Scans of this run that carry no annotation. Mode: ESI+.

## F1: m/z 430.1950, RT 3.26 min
315.143 0.260, 364.166 1.000, 365.002 0.071, 376.225 0.118, 394.142 0.530, 394.988 0.045, 412.174 0.162

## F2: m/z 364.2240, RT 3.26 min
221.141 0.192, 249.096 1.000, 250.163 0.145, 251.078 0.733, 252.044 0.115, 291.165 0.057, 296.111 0.139

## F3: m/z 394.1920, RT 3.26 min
249.170 0.113, 251.074 0.165, 252.032 0.060, 261.212 0.162, 262.091 0.048, 279.130 0.429, 280.043 0.058, 281.102 0.152, 282.077 0.066, 296.120 0.239, 297.160 0.068, 364.141 0.209, 365.211 0.106, 376.150 1.000, 377.132 0.420

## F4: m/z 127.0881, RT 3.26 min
70.072 0.766, 82.050 1.000, 83.078 0.043, 84.020 0.053, 98.134 0.421, 100.085 0.046, 108.071 0.083

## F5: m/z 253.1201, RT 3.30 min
138.105 0.232, 155.125 0.050, 182.155 0.398, 183.171 0.081, 194.046 0.080, 210.205 1.000, 211.104 0.555, 212.092 0.070, 225.180 0.462, 226.146 0.086, 236.082 0.390, 237.139 0.049

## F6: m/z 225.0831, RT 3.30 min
83.885 0.059, 85.007 0.045, 98.076 0.043, 109.979 0.053, 112.089 0.344, 113.092 0.088, 124.090 0.060, 126.012 0.057, 128.057 0.058, 132.984 0.059, 140.096 0.174, 141.053 0.202, 151.089 0.042, 166.869 0.042, 169.058 0.274, 179.083 0.040, 180.153 0.180, 180.984 0.051, 182.054 0.328, 193.121 0.060, 195.027 1.000, 195.977 0.157, 197.125 0.549, 206.133 0.071, 207.187 0.127, 208.159 0.099

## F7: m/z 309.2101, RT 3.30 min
150.054 0.217, 164.110 0.310, 196.151 0.299, 210.164 0.237, 263.186 1.000, 264.124 0.203

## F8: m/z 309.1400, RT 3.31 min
263.308 0.072, 264.136 0.276, 265.137 0.041, 266.050 0.825, 292.015 1.000, 292.987 0.058

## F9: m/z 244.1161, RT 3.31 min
171.093 0.149, 198.156 1.000, 199.112 0.172

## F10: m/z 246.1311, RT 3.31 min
97.025 0.173, 112.041 0.133, 120.037 0.048, 129.015 0.047, 130.027 0.051, 132.002 0.059, 142.055 0.045, 156.076 0.552, 156.991 0.099, 158.110 0.224, 168.096 0.178, 169.145 0.083, 171.081 0.060, 172.064 0.150, 174.116 0.081, 182.067 0.090, 184.122 0.127, 186.209 0.108, 198.107 0.136, 199.070 0.851, 200.023 0.184, 201.134 0.081, 202.056 0.135, 203.068 0.044, 210.095 0.118, 216.112 1.000, 217.002 0.161, 218.011 0.060, 228.083 0.536, 229.064 0.188

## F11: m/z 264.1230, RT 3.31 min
120.055 0.099, 144.184 0.045, 160.061 0.085, 221.864 0.042, 235.118 1.000, 236.030 0.142, 245.090 0.042, 246.126 0.243

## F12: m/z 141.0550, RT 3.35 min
70.073 0.459, 84.017 0.043, 96.088 0.822, 97.984 0.123, 113.107 1.000, 114.020 0.076, 124.121 0.116

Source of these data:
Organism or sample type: Trichophyton erinacei
Acquired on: Orbitrap Fusion
Strain: IMI 101051
Material: culture broth extract
Extract: HP-20 resin, acetone eluate
Medium: Sabouraud dextrose broth
Dataset: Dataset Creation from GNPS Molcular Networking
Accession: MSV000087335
